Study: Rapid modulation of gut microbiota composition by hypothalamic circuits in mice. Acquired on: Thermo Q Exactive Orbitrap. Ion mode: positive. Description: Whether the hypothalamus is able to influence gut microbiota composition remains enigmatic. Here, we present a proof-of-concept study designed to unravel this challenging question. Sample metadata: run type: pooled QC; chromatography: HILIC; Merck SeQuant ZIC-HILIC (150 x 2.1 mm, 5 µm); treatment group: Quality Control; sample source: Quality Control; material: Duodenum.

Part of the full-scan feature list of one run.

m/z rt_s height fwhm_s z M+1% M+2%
145.9854 785 6.3e4 106 - - -
158.9219 785 5.8e4 26 - - -
103.9553 785 5.2e4 87 - - -
282.2787 785 4.5e4 84 - - -
370.0519 785 3.6e4 16 - - -
154.9900 785 2.8e4 26 - - -
227.1249 788 8.8e5 45 1 9 -
169.0970 788 8.1e5 32 1 8 -
142.9480 788 4.1e5 29 - - -
121.0647 788 2.2e5 23 - - -
164.9300 788 6.7e4 26 - - -
240.9247 788 6.4e4 23 - - -
234.9561 788 5.6e4 26 - - -
99.0553 788 5.2e4 87 - - -
114.0801 788 4.3e4 52 - - -
80.9479 788 4.2e4 23 - - -
149.0710 788 3.9e4 26 - - -
476.3058 788 3.2e4 35 - - -
127.0611 788 2.9e4 39 - - -
130.1590 791 1.1e6 167 - - -
204.0978 791 3.0e5 16 - - -
114.0334 791 1.5e5 61 - - -
387.2708 791 1.3e5 16 - - -
430.3019 791 1.3e5 16 - - -
419.2422 791 7.1e4 23 - - -
142.0862 791 6.1e4 174 - - -
444.3171 791 5.2e4 32 - - -
440.3365 791 4.6e4 64 - - -
186.0872 791 4.0e4 16 - - -
226.0119 791 4.0e4 32 - - -
122.0712 791 3.9e4 23 - - -
178.9925 791 3.4e4 13 - - -
271.0744 791 2.9e4 16 - - -
172.0967 791 2.9e4 35 - - -
248.1238 795 5.0e5 13 - - -
401.2866 795 2.3e5 13 - - -
368.2288 795 7.8e4 26 - - -
224.1127 795 6.6e4 19 - - -
319.1246 795 6.5e4 16 - - -
183.9886 795 4.7e4 81 - - -
86.0236 795 4.5e4 81 - - -
175.9541 795 3.7e4 16 - - -
102.0913 798 5.3e5 35 - - -
373.2805 798 3.0e5 32 1 21 -
601.3337 798 1.1e5 19 - - -
484.3237 798 7.8e4 29 - - -
388.2535 798 6.3e4 90 - - -
186.9809 798 4.8e4 65 - - -
95.0240 798 3.9e4 61 - - -
114.0627 801 2.9e5 22 - - -
139.0864 801 8.2e4 276 - - -
137.0457 804 1.4e6 16 - - -
131.0814 804 1.2e6 13 - - -
72.0808 804 9.0e5 13 - - -
117.0739 804 7.3e5 16 - - -
117.0658 804 6.1e5 16 - - -
133.0317 804 4.3e5 16 - - -
152.0541 804 2.5e5 26 - - -
138.1157 804 2.0e5 16 - - -
87.0440 804 1.9e5 13 - - -
133.0987 804 1.7e5 19 - - -
90.0320 804 1.6e5 10 - - -
121.0810 804 1.5e5 19 - - -
92.1103 804 1.5e5 26 - - -
173.1286 804 1.4e5 22 - - -
114.0551 804 1.2e5 16 - - -
103.0542 804 1.1e5 35 - - -
257.9993 807 1.1e6 16 - - -
258.0878 807 9.4e5 13 - - -
83.0577 807 5.4e5 32 - - -
221.0181 807 1.7e5 16 - - -
71.0709 807 9.5e4 16 - - -
68.0496 807 7.3e4 26 - - -
157.0972 807 6.3e4 183 - - -
190.1436 807 5.8e4 160 - - -
145.0971 807 5.1e4 80 - - -
117.1023 807 3.9e4 106 - - -
104.1070 811 1.2e6 19 - - -
67.0418 811 6.7e5 132 1 5 -
371.1685 811 4.2e5 19 - - -
387.2963 811 1.9e5 13 - - -
166.0263 811 1.9e5 13 - - -
166.0618 811 1.7e5 13 - - -
443.5885 811 1.3e5 16 - - -
358.0345 811 1.2e5 19 - - -
92.0021 811 9.9e4 16 - - -
166.0910 811 9.6e4 26 - - -
159.1127 811 5.9e4 157 - - -
82.0481 814 8.9e5 109 - - -
83.0629 814 7.2e5 32 - - -
266.1597 814 5.2e5 13 - - -
308.0903 814 4.7e5 16 - - -
382.2260 814 4.4e5 13 - - -
138.1024 814 3.6e5 22 - - -
66.0340 814 2.7e5 205 - - -
83.0811 814 2.3e5 26 - - -
158.0811 814 3.7e4 29 - - -
163.0713 817 4.3e5 13 - - -
83.0581 817 4.0e5 55 - - -
515.3546 817 3.6e5 13 - - -
368.2288 817 3.5e5 10 - - -
60.0810 817 2.6e5 61 - - -
269.1605 820 1.4e6 16 - - -
146.0811 820 1.1e6 74 - - -
141.1134 820 1.0e6 167 - - -
62.0603 820 1.0e6 64 - - -
387.2709 820 5.5e5 13 - - -
75.0571 820 4.8e5 22 - - -
75.0634 820 4.2e5 13 - - -
114.0620 820 3.7e5 13 - - -
114.1276 820 2.9e5 26 - - -
73.0761 820 2.6e5 19 - - -
138.0580 820 2.4e5 16 - - -
608.0884 820 2.0e5 13 - - -
625.1151 820 1.6e5 13 - - -
112.0505 820 1.3e5 630 - - -
110.0597 820 1.1e5 19 - - -
128.1432 820 1.1e5 16 - - -
215.1388 820 1.1e5 13 - - -
89.0709 820 1.1e5 550 - - -
630.0706 820 1.0e5 13 - - -
139.0502 820 9.2e4 263 - - -
114.0740 820 7.9e4 42 - - -
182.0924 820 7.9e4 16 - - -
125.1073 820 7.6e4 524 - - -
155.0814 820 7.0e4 147 - - -
110.0570 820 6.4e4 16 - - -
451.2659 820 5.9e4 16 - - -
151.0865 820 5.6e4 35 - - -
416.2862 820 5.2e4 35 - - -
109.0761 820 4.9e4 61 - - -
105.1103 820 3.9e4 22 - - -
400.2951 820 3.6e4 19 - - -
196.0968 820 3.4e4 58 - - -
252.1440 820 3.3e4 29 - - -
275.1346 823 8.2e5 10 - - -
456.3177 823 1.9e5 22 1 24 -
430.3020 823 7.7e4 19 - - -
155.1178 823 5.3e4 83 - - -
105.0698 823 4.1e4 48 - - -
261.1191 827 3.4e5 13 - - -
220.0927 827 2.0e5 13 - - -
372.2238 827 1.7e5 19 - - -
283.1011 827 1.4e5 13 - - -
204.0866 827 1.1e5 106 - - -
324.0587 827 8.4e4 13 - - -
542.0677 827 7.1e4 19 - - -
158.1539 827 3.3e4 58 - - -
437.2504 830 3.5e5 19 1 23 -
78.0458 830 5.1e4 26 - - -
114.0771 830 4.4e4 35 - - -
419.2403 830 3.1e4 22 - - -
61.0287 833 3.1e5 26 - - -
329.1928 833 2.1e5 13 - - -
374.1820 833 1.4e5 16 - - -
110.0598 833 9.0e4 42 - - -
380.3264 833 4.9e4 128 - - -
122.0600 833 4.0e4 55 - - -
234.1082 836 4.8e5 13 - - -
126.0550 836 4.4e5 42 - - -
121.0760 836 1.4e5 10 - - -
560.3187 836 8.6e4 19 - - -
294.1292 836 6.6e4 23 - - -
190.1074 836 6.2e4 48 - - -
217.1544 836 4.8e4 96 - - -
140.0705 836 4.2e4 112 - - -
171.0763 836 3.4e4 19 - - -
193.0819 839 7.2e5 10 - - -
303.1449 839 3.4e5 13 - - -
245.1857 839 3.0e5 16 - - -
345.2492 839 1.0e5 26 - - -
140.0817 839 8.4e4 408 - - -
158.9640 839 7.5e4 51 - - -
411.2342 839 4.8e4 29 - - -
95.0240 839 3.4e4 51 - - -
123.0552 843 9.1e5 51 - - -
121.0648 843 5.4e5 23 1 8 -
150.0761 843 5.0e5 13 - - -
79.0431 843 3.3e5 19 - - -
138.1156 843 3.3e5 13 - - -
91.0520 843 3.2e5 19 - - -
87.0440 843 2.7e5 13 - - -
133.0989 843 2.3e5 13 - - -
425.2503 843 1.8e5 13 - - -
180.0865 843 1.8e5 22 - - -
92.1102 843 1.8e5 16 - - -
142.9480 843 1.7e5 55 - - -
340.1973 843 1.6e5 19 - - -
103.0865 843 1.6e5 35 - - -
77.0912 843 1.4e5 13 - - -
114.0912 843 1.4e5 29 - - -
90.9766 843 1.2e5 51 - - -
161.1072 843 1.1e5 90 - - -
131.1179 843 1.1e5 23 - - -
155.0686 843 5.2e4 29 - - -
166.0934 843 5.0e4 35 - - -
143.1178 843 4.7e4 55 - - -
172.1330 843 4.4e4 35 - - -
117.0676 843 4.2e4 35 - - -
192.9443 843 3.7e4 35 - - -
